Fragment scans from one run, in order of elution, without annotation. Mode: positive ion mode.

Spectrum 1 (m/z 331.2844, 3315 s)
[98.950,100] / [56.952,19] / [228.982,17] / [81.038,13]
[270.968,11] / [313.116,11] / [84.987,9] / [73.068,9]
[95.040,9] / [176.995,9]

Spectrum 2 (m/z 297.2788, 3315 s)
[226.967,100] / [54.942,50] / [225.063,47] / [91.066,26]
[56.967,24] / [81.011,22] / [73.006,21] / [226.056,17]
[69.064,17] / [229.063,17]

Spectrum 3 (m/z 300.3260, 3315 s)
[56.980,100] / [239.875,52] / [71.073,45] / [70.042,33]
[89.069,33] / [73.989,29] / [88.027,29] / [281.979,27]
[113.993,23] / [69.072,22]

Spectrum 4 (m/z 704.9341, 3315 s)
[184.058,100] / [539.005,19] / [496.843,14] / [184.862,9]
[511.839,9] / [185.180,8] / [454.463,7] / [621.076,7]
[454.770,6] / [399.790,6]

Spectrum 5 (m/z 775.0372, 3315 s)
[315.345,100] / [509.869,90] / [714.976,86] / [605.077,71]
[541.829,65] / [425.796,60] / [578.014,53] / [467.887,49]
[513.885,43] / [482.951,40]

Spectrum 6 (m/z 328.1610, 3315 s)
[239.107,100] / [221.119,77] / [224.997,30] / [98.940,14]
[91.082,12] / [72.889,8] / [71.100,5] / [227.011,5]
[238.251,4] / [81.050,4]

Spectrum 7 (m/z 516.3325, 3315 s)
[119.063,100] / [355.196,69] / [88.084,65] / [327.257,52]
[127.098,23] / [89.089,22] / [415.076,17] / [134.999,15]
[456.216,13] / [498.258,12]

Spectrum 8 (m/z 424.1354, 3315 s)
[98.987,100] / [353.712,79] / [102.097,22] / [89.030,13]
[57.029,12] / [407.306,12] / [381.805,11] / [382.347,11]
[354.195,11] / [88.007,11]

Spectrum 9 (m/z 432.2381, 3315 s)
[119.088,100] / [135.002,44] / [74.040,17] / [361.871,13]
[68.945,11] / [102.072,8] / [176.981,8] / [98.971,6]
[282.353,6] / [355.242,6]

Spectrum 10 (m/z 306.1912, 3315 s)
[98.986,100] / [88.034,31] / [264.021,10] / [56.940,7]
[54.919,7] / [111.009,7] / [260.053,6] / [219.953,6]
[73.086,6] / [113.009,5]

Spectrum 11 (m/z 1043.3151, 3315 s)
[552.980,100] / [468.897,57] / [584.923,47] / [510.824,42]
[384.763,39] / [525.842,38] / [426.801,32] / [526.168,29]
[356.749,28] / [698.976,27]

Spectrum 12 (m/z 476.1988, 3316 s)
[142.044,100] / [372.158,74] / [88.085,61] / [226.988,45]
[223.048,43] / [300.021,43] / [224.052,42] / [221.956,39]
[241.210,38] / [239.964,37]

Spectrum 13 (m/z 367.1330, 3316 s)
[101.027,100] / [197.021,57] / [198.076,46] / [353.898,16]
[87.122,14] / [56.972,8] / [308.264,7] / [58.920,7]
[248.015,6] / [97.071,6]

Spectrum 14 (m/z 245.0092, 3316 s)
[118.878,100] / [55.062,66] / [83.075,49] / [160.959,44]
[217.082,43] / [143.056,41] / [145.050,40] / [81.017,29]
[68.996,27] / [182.942,27]

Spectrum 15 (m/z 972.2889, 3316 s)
[756.138,100] / [384.705,62] / [356.705,51] / [355.726,36]
[427.076,31] / [863.451,30] / [713.703,29] / [424.265,28]
[477.144,27] / [510.821,26]

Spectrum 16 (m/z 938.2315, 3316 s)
[620.872,100] / [356.672,94] / [496.891,91] / [538.980,89]
[384.707,66] / [455.028,64] / [511.622,59] / [412.744,58]
[621.342,56] / [427.773,53]

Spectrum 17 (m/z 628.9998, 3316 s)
[396.768,100] / [480.927,81] / [355.096,80] / [372.057,68]
[438.756,66] / [453.937,50] / [370.113,47] / [222.079,46]
[412.010,45] / [522.815,40]

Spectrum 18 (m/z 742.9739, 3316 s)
[537.867,100] / [510.794,66] / [619.769,56] / [411.762,34]
[495.883,34] / [577.822,24] / [453.709,19] / [620.140,19]
[468.813,17] / [426.697,17]

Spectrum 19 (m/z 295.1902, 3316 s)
[225.050,100] / [91.040,24] / [73.009,21] / [226.991,16]
[57.045,12] / [220.995,3] / [249.210,3]

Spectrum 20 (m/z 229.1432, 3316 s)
[100.032,100] / [69.045,21] / [114.040,12] / [88.078,10]
[54.967,9] / [150.935,9] / [107.966,8] / [115.025,8]
[95.113,7] / [57.023,6]

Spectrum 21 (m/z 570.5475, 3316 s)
[570.544,100] / [95.093,15] / [225.183,11] / [68.967,7]
[80.999,7] / [70.986,6] / [272.285,6] / [85.064,6]
[89.090,5] / [123.091,5]

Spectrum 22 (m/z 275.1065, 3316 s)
[105.051,100] / [197.063,51] / [257.274,17] / [95.094,13]
[69.004,10] / [56.890,10] / [149.163,8] / [88.938,7]
[186.970,7] / [123.143,6]

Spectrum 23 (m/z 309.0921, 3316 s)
[58.957,100] / [123.039,28] / [56.935,20] / [117.077,7]
[281.191,4] / [113.041,4] / [175.071,4] / [212.997,3]
[109.097,3] / [68.965,3]

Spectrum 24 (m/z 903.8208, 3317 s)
[604.608,100] / [603.459,54] / [603.816,19] / [135.167,11]
[95.124,11] / [80.922,11] / [605.886,11] / [602.524,10]
[265.240,10] / [111.036,10]

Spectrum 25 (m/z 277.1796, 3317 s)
[236.044,100] / [57.016,65] / [222.014,59] / [176.118,36]
[204.036,30] / [218.240,30] / [178.165,30] / [203.119,24]
[99.934,23] / [205.153,22]

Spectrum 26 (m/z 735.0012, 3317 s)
[550.954,100] / [439.800,76] / [102.134,66] / [466.907,62]
[184.102,47] / [657.000,46] / [469.742,38] / [512.160,35]
[617.822,35] / [614.745,35]

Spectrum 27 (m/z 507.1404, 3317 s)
[381.850,100] / [122.974,93] / [381.456,68] / [423.945,50]
[124.038,41] / [367.774,39] / [353.960,30] / [466.114,29]
[412.348,20] / [465.771,14]

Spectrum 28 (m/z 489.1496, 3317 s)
[105.063,100] / [410.970,86] / [400.899,85] / [418.923,79]
[122.982,68] / [411.295,66] / [119.055,41] / [404.684,33]
[73.979,29] / [72.909,25]

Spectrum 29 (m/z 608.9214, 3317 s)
[524.936,100] / [566.769,87] / [568.517,76] / [284.008,67]
[424.713,66] / [508.845,54] / [551.312,52] / [467.122,47]
[591.154,44] / [489.397,42]

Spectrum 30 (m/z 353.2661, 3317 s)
[98.974,100] / [100.034,49] / [56.929,25] / [109.090,18]
[111.066,17] / [58.948,14] / [69.095,14] / [232.987,13]
[229.954,12] / [317.110,11]

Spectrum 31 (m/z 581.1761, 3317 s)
[423.821,100] / [381.997,68] / [507.816,60] / [465.908,53]
[353.671,37] / [412.185,36] / [197.023,31] / [198.148,15]
[424.351,13] / [396.840,12]

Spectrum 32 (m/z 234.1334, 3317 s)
[173.040,100] / [217.084,74] / [154.945,65] / [111.007,59]
[54.919,15] / [199.081,14] / [129.000,12] / [101.076,12]
[88.935,11] / [70.998,11]

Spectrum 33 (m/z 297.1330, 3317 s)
[227.033,100] / [225.015,51] / [56.963,30] / [54.906,27]
[73.038,24] / [91.033,24] / [69.092,23] / [229.005,20]
[283.098,19] / [97.110,16]

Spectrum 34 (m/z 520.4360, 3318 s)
[184.070,100] / [104.088,58] / [300.135,13] / [85.993,13]
[87.973,11] / [502.329,9] / [383.053,5] / [346.007,5]
[355.118,4] / [502.678,4]

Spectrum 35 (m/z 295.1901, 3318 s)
[226.023,100] / [225.038,46] / [91.012,24] / [72.962,22]
[228.067,14] / [92.049,10] / [56.973,9] / [227.087,7]
[73.978,6] / [87.101,6]

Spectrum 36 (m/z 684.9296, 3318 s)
[429.952,100] / [359.077,88] / [360.032,64] / [356.007,51]
[238.996,38] / [518.803,37] / [429.251,34] / [225.076,25]
[355.349,24] / [430.350,20]

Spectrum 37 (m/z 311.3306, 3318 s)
[239.035,100] / [221.084,66] / [224.957,42] / [73.079,18]
[91.080,17] / [56.960,11] / [226.997,5] / [69.035,5]
[83.046,4] / [71.043,3]

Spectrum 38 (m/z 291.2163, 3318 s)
[120.990,100] / [197.107,48] / [56.976,28] / [104.965,23]
[123.099,18] / [273.036,12] / [213.125,12] / [95.023,11]
[212.814,9] / [135.163,8]

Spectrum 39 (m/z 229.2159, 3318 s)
[100.059,100] / [69.010,21] / [115.067,17] / [54.922,14]
[114.098,13] / [151.001,12] / [95.126,11] / [88.037,9]
[83.108,9] / [105.025,8]

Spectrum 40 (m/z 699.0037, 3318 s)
[224.960,100] / [238.886,100] / [221.188,93] / [295.071,71]
[556.889,54] / [299.041,53] / [167.015,48] / [240.041,45]
[300.091,45] / [226.004,42]

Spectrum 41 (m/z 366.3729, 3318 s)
[56.946,100] / [101.057,67] / [357.078,44] / [349.096,33]
[97.113,30] / [109.136,28] / [81.069,26] / [348.136,23]
[331.280,21] / [95.097,20]

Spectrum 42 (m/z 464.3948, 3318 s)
[360.963,100] / [431.043,35] / [149.025,14] / [359.015,11]
[74.032,11] / [360.148,10] / [199.161,10] / [72.980,10]
[90.989,9] / [166.920,7]

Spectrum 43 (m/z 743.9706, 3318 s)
[620.844,100] / [538.955,92] / [511.900,74] / [496.942,56]
[454.817,47] / [412.843,41] / [525.872,27] / [469.947,24]
[427.690,21] / [578.867,21]

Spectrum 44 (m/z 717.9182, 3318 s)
[512.925,100] / [428.846,87] / [470.790,77] / [386.858,69]
[523.851,68] / [580.822,52] / [498.852,44] / [544.876,38]
[607.915,38] / [400.757,37]

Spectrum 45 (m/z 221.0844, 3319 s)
[148.976,100] / [73.033,18] / [91.023,17] / [93.024,11]
[209.002,9] / [75.086,8] / [177.027,8] / [57.000,5]
[69.086,4] / [92.030,3]

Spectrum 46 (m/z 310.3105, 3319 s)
[100.981,100] / [58.914,54] / [57.035,34] / [69.088,27]
[97.135,26] / [265.107,23] / [83.035,20] / [111.048,20]
[275.275,18] / [123.030,15]

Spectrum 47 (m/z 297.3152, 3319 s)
[227.070,100] / [56.995,38] / [225.007,33] / [91.039,30]
[54.946,30] / [73.009,27] / [226.015,25] / [81.039,25]
[68.962,22] / [71.046,19]

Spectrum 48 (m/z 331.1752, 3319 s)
[99.022,100] / [270.988,17] / [228.883,15] / [95.061,12]
[56.993,11] / [54.899,8] / [148.991,8] / [81.115,8]
[71.074,8] / [90.969,8]

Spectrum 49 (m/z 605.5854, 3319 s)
[299.253,100] / [346.377,86] / [570.683,83] / [95.053,26]
[85.038,24] / [109.104,24] / [430.920,19] / [81.052,16]
[121.089,15] / [96.995,14]

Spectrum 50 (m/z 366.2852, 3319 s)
[88.052,100] / [101.022,74] / [97.105,47] / [109.019,45]
[70.997,35] / [59.026,29] / [157.027,29] / [264.222,29]
[81.035,25] / [142.109,19]

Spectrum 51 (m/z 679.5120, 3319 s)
[607.370,100] / [663.517,59] / [662.552,55] / [551.339,51]
[495.232,51] / [607.856,29] / [530.877,23] / [312.286,22]
[472.905,20] / [492.431,17]

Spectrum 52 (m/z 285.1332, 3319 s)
[285.131,100] / [144.052,61] / [99.022,55] / [143.044,48]
[87.992,43] / [142.059,41] / [56.916,30] / [71.028,29]
[268.908,29] / [243.088,27]

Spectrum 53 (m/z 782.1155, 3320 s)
[184.068,100] / [552.947,11] / [599.449,4] / [86.058,3]

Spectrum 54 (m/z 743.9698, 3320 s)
[622.957,100] / [540.955,94] / [513.878,71] / [498.898,60]
[286.224,52] / [429.656,38] / [414.685,34] / [471.807,31]
[512.918,25] / [456.982,20]

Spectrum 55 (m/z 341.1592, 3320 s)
[99.098,100] / [73.018,38] / [91.050,35] / [324.979,15]
[54.899,13] / [57.001,12] / [80.986,5] / [95.039,4]

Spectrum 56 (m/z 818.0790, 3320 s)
[553.075,100] / [468.847,82] / [525.905,80] / [510.903,66]
[585.006,55] / [552.700,42] / [384.961,41] / [537.903,40]
[356.686,40] / [526.906,35]

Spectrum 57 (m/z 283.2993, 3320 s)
[142.055,100] / [88.110,39] / [54.966,10] / [210.948,3]

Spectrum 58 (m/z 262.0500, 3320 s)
[177.964,100] / [99.030,75] / [158.941,38] / [219.914,37]
[159.921,26] / [217.818,19] / [148.094,14] / [204.113,14]
[200.245,11] / [172.938,11]

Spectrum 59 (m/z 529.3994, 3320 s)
[102.082,100] / [184.071,93] / [104.119,92] / [511.439,20]
[85.038,9] / [511.125,6] / [184.775,4] / [452.189,4]
[427.181,4] / [60.087,3]

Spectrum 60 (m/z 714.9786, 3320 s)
[509.928,100] / [383.716,78] / [467.917,67] / [605.043,53]
[577.917,51] / [440.798,46] / [513.814,45] / [355.696,39]
[482.816,37] / [425.693,36]

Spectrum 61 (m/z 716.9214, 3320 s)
[511.864,100] / [427.760,88] / [385.695,76] / [469.785,68]
[579.971,59] / [515.760,47] / [543.954,42] / [384.766,40]
[522.917,38] / [607.034,37]

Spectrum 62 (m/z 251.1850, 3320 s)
[235.242,100] / [59.025,89] / [234.155,66] / [196.119,58]
[56.950,54] / [192.047,34] / [59.949,33] / [101.112,32]
[224.123,27] / [98.951,20]

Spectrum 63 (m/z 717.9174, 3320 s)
[658.952,100] / [524.806,61] / [184.095,60] / [356.830,42]
[468.846,40] / [510.933,40] / [552.972,39] / [399.879,38]
[512.048,36] / [659.343,33]

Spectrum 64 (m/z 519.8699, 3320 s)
[477.772,100] / [300.039,84] / [478.087,65] / [298.960,60]
[495.797,46] / [393.754,35] / [345.901,30] / [495.496,27]
[496.237,27] / [166.967,21]

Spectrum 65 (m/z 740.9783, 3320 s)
[617.939,100] / [183.948,88] / [575.857,57] / [535.886,53]
[409.694,47] / [508.751,43] / [480.702,31] / [493.722,28]
[424.674,27] / [698.965,26]

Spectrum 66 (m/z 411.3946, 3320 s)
[355.709,100] / [74.019,65] / [384.035,12] / [326.901,12]
[369.375,11] / [230.979,9] / [175.017,7] / [80.949,6]
[383.672,5] / [357.866,5]

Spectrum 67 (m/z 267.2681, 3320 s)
[56.988,100] / [249.181,21] / [149.091,20] / [96.958,19]
[109.111,18] / [165.084,17] / [98.936,16] / [95.090,15]
[81.016,14] / [69.014,14]

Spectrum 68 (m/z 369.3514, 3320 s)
[129.022,100] / [110.992,80] / [285.031,58] / [357.747,55]
[147.060,45] / [101.053,42] / [91.088,32] / [73.024,31]
[71.040,24] / [355.173,22]

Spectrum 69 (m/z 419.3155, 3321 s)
[171.055,100] / [172.021,82] / [84.952,52] / [71.073,50]
[149.911,41] / [56.899,31] / [148.883,22] / [72.080,16]
[403.228,16] / [353.994,7]

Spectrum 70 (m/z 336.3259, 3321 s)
[95.090,100] / [97.084,73] / [149.038,59] / [109.112,58]
[83.084,50] / [301.349,49] / [80.998,47] / [56.971,44]
[121.107,40] / [280.021,40]

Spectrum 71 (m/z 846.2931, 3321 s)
[221.012,100] / [298.909,81] / [286.353,74] / [239.159,71]
[369.143,70] / [225.097,52] / [281.044,36] / [295.072,32]
[148.979,32] / [166.986,28]

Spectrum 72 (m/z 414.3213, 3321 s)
[102.123,100] / [59.980,33] / [308.258,19] / [386.780,11]
[85.080,9] / [308.719,9] / [73.998,8] / [56.958,7]
[71.060,7] / [165.019,7]

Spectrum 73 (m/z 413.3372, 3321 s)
[102.106,100] / [357.915,49] / [71.006,34] / [111.076,20]
[56.984,16] / [129.092,13] / [108.889,12] / [83.037,12]
[85.998,11] / [277.116,11]

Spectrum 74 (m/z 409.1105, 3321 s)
[228.973,100] / [270.996,81] / [231.000,9] / [68.945,8]
[382.696,8] / [57.048,8] / [352.877,7] / [83.089,7]
[139.044,4] / [353.253,4]

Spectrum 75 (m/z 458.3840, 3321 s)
[203.042,100] / [88.071,96] / [308.115,83] / [181.029,73]
[102.087,72] / [152.942,37] / [185.017,34] / [356.193,27]
[358.652,27] / [121.098,24]

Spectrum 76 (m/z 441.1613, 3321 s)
[98.999,100] / [352.088,34] / [370.677,11] / [356.852,7]
[357.196,6] / [381.292,6] / [102.132,5] / [398.490,4]
[398.981,4] / [159.033,3]

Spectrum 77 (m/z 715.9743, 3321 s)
[510.936,100] / [426.798,84] / [468.867,76] / [384.775,71]
[542.888,51] / [578.913,45] / [606.001,44] / [483.899,37]
[356.861,31] / [441.778,29]

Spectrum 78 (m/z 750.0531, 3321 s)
[88.089,100] / [510.887,12] / [584.814,10] / [517.745,8]
[497.022,7] / [441.783,7] / [620.770,7] / [626.979,6]
[611.813,6] / [469.164,6]

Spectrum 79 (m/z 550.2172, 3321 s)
[384.786,100] / [426.880,61] / [468.908,35] / [356.753,33]
[510.887,13] / [239.151,6] / [221.097,5] / [240.025,5]
[222.990,4] / [241.018,4]

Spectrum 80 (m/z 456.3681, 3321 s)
[102.135,100] / [74.079,21] / [84.995,8] / [356.875,7]
[59.009,6] / [355.128,5] / [414.116,5] / [101.106,5]
[71.035,5] / [386.709,5]

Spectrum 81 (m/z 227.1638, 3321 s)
[54.957,100] / [83.080,48] / [73.000,20] / [100.115,6]

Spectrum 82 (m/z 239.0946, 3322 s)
[222.057,100] / [139.075,42] / [89.054,42] / [91.021,40]
[94.972,39] / [56.989,34] / [194.048,33] / [69.059,29]
[92.084,28] / [180.092,24]

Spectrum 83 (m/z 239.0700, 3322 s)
[221.073,100] / [91.021,82] / [89.000,54] / [56.999,52]
[105.017,46] / [73.051,35] / [95.034,24] / [133.025,23]
[68.938,21] / [119.072,19]

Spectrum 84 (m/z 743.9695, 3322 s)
[541.990,100] / [184.052,86] / [514.924,58] / [623.849,39]
[513.822,35] / [500.065,31] / [287.357,29] / [498.756,26]
[558.007,25] / [581.838,23]

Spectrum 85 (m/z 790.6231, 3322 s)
[183.999,100] / [184.992,23] / [731.468,8] / [186.114,7]
[86.059,5] / [649.640,5] / [142.068,4] / [124.983,3]

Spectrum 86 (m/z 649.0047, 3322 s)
[549.035,100] / [506.922,85] / [356.682,70] / [521.805,56]
[440.769,47] / [398.996,41] / [371.917,28] / [464.929,28]
[422.661,28] / [423.126,24]

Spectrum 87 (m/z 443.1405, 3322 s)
[203.108,100] / [185.125,28] / [139.133,16] / [71.087,11]
[56.996,6] / [121.109,4] / [315.252,3] / [149.030,3]
[373.681,3]

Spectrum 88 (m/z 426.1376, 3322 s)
[355.771,100] / [228.929,44] / [271.005,28] / [383.734,24]
[101.029,11] / [349.037,8] / [384.314,8] / [369.728,6]
[397.674,6] / [211.089,5]

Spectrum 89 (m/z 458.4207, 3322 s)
[127.077,100] / [308.244,98] / [88.107,94] / [458.416,54]
[74.055,35] / [359.007,35] / [202.997,32] / [102.104,31]
[185.156,27] / [181.223,23]

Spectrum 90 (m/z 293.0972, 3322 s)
[122.996,100] / [101.039,67] / [197.028,17] / [148.931,13]
[58.937,8] / [275.213,7] / [177.011,6] / [209.082,6]
[109.076,5] / [229.087,5]

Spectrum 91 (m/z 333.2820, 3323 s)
[197.046,100] / [97.083,34] / [315.364,26] / [95.067,24]
[56.891,24] / [85.046,22] / [149.106,21] / [133.064,20]
[81.059,18] / [150.167,17]

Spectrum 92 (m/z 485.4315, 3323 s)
[102.088,100] / [401.779,95] / [58.962,64] / [373.872,59]
[357.653,51] / [202.000,37] / [373.445,32] / [356.823,29]
[401.371,24] / [285.065,20]

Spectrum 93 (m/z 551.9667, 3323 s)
[383.769,100] / [425.842,63] / [467.814,40] / [355.778,24]
[238.948,20] / [509.886,19] / [221.056,18] / [241.122,14]
[223.046,10] / [240.113,9]

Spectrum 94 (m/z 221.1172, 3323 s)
[91.068,100] / [73.045,93] / [92.022,57] / [74.062,55]
[180.019,13] / [162.043,12] / [137.875,11] / [134.030,8]
[176.049,7] / [56.904,7]

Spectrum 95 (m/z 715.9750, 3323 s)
[428.834,100] / [523.835,89] / [512.870,85] / [580.995,68]
[607.997,66] / [386.746,66] / [470.785,49] / [516.788,40]
[544.861,40] / [565.913,37]

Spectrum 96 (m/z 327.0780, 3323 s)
[239.092,100] / [221.145,82] / [225.012,28] / [98.999,17]
[72.965,8] / [91.044,7] / [244.299,7] / [153.955,6]
[57.014,5] / [226.963,5]

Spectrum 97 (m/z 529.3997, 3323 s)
[184.074,100] / [104.085,69] / [369.269,66] / [102.064,66]
[512.342,38] / [105.081,24] / [88.117,17] / [185.218,14]
[103.066,14] / [284.304,12]

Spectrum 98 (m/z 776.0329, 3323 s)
[510.925,100] / [468.862,56] / [426.788,49] / [716.066,48]
[578.974,47] / [542.893,42] / [514.865,41] / [384.705,33]
[605.916,31] / [441.805,25]

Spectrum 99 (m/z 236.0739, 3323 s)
[57.014,100] / [180.181,97] / [218.947,82] / [95.003,47]
[140.883,47] / [179.145,26] / [57.940,26] / [102.139,23]
[104.087,16] / [105.035,16]

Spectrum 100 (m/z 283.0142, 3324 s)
[141.990,100] / [88.103,38] / [54.963,10]

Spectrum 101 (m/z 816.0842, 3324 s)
[183.973,100] / [550.997,45] / [755.993,32] / [466.881,27]
[424.833,22] / [482.997,19] / [439.732,15] / [482.020,13]
[524.044,12] / [524.652,11]

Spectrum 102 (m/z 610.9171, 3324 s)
[356.048,100] / [355.061,52] / [221.052,25] / [510.945,22]
[468.963,18] / [299.042,17] / [285.976,15] / [514.885,14]
[239.009,13] / [91.023,12]

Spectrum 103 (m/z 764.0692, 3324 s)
[102.100,100] / [620.852,63] / [88.067,33] / [621.196,28]
[622.748,19] / [498.849,17] / [621.717,17] / [538.758,16]
[528.373,16] / [721.619,15]

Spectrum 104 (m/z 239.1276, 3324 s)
[221.068,100] / [91.089,71] / [72.976,44] / [56.936,36]
[104.992,35] / [89.111,25] / [161.179,15] / [95.028,15]
[80.984,15] / [109.061,14]

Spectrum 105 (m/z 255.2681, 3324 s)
[56.940,100] / [69.006,60] / [199.183,39] / [95.088,39]
[71.048,37] / [83.102,34] / [114.066,32] / [109.070,28]
[54.981,25] / [135.084,23]

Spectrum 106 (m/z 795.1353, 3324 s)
[102.120,100] / [183.959,36] / [583.897,30] / [551.996,27]
[122.940,16] / [515.668,14] / [424.997,14] / [545.546,13]
[525.812,12] / [537.998,12]

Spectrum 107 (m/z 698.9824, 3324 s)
[239.024,100] / [556.939,93] / [225.033,81] / [221.127,73]
[240.063,66] / [226.185,55] / [299.153,50] / [370.076,44]
[295.140,40] / [149.005,38]

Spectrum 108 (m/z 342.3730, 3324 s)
[57.030,100] / [99.042,89] / [71.055,75] / [73.994,58]
[85.044,47] / [91.058,40] / [97.000,34] / [100.111,33]
[101.993,31] / [73.016,26]

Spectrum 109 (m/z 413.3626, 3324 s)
[357.968,100] / [111.042,88] / [71.007,87] / [85.067,81]
[101.096,58] / [355.843,53] / [73.982,46] / [277.249,42]
[249.156,40] / [129.041,35]

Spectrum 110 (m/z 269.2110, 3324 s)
[99.015,100] / [56.967,13] / [70.986,8] / [81.079,7]
[69.013,7] / [97.130,7] / [213.099,7] / [83.080,5]
[195.090,4] / [125.095,4]

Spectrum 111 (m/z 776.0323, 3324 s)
[470.832,100] / [717.975,92] / [607.962,76] / [593.970,75]
[512.769,74] / [544.875,71] / [580.996,70] / [386.658,67]
[513.120,67] / [428.855,60]

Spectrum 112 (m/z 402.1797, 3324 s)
[226.000,100] / [296.109,98] / [225.066,70] / [98.976,69]
[222.102,65] / [240.052,58] / [239.099,56] / [171.115,38]
[100.076,32] / [300.020,32]

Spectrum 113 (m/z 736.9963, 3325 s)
[552.945,100] / [658.899,99] / [619.881,80] / [525.775,57]
[468.813,53] / [584.996,51] / [483.800,46] / [510.780,44]
[511.172,38] / [384.662,34]

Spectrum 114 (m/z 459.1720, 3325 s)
[225.995,100] / [300.049,93] / [224.973,87] / [299.082,65]
[167.059,54] / [221.054,50] / [240.008,47] / [221.947,45]
[159.037,38] / [150.006,34]

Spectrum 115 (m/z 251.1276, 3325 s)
[58.954,100] / [148.972,23] / [98.878,19] / [56.922,17]
[95.007,13] / [153.076,10] / [233.025,9] / [120.002,7]
[175.049,5] / [176.988,4]

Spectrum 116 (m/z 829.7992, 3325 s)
[570.586,100] / [184.086,34] / [523.491,33] / [570.933,27]
[646.587,16] / [225.058,11] / [81.021,10] / [86.070,5]
[71.048,5] / [770.977,4]

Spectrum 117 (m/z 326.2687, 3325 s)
[241.964,100] / [59.083,35] / [57.024,15] / [183.082,11]
[71.060,8] / [88.034,8] / [284.068,7] / [85.022,7]
[121.069,7] / [89.069,7]

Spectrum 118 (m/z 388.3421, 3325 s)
[129.060,100] / [111.006,55] / [146.998,54] / [101.055,21]
[71.082,15] / [56.912,15] / [284.957,13] / [360.702,13]
[355.077,11] / [227.940,9]

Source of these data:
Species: Homo sapiens
Mass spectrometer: Orbitrap Eclipse
Material: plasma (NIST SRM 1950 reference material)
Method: MS/MS in quadrupole linear ion trap
Title: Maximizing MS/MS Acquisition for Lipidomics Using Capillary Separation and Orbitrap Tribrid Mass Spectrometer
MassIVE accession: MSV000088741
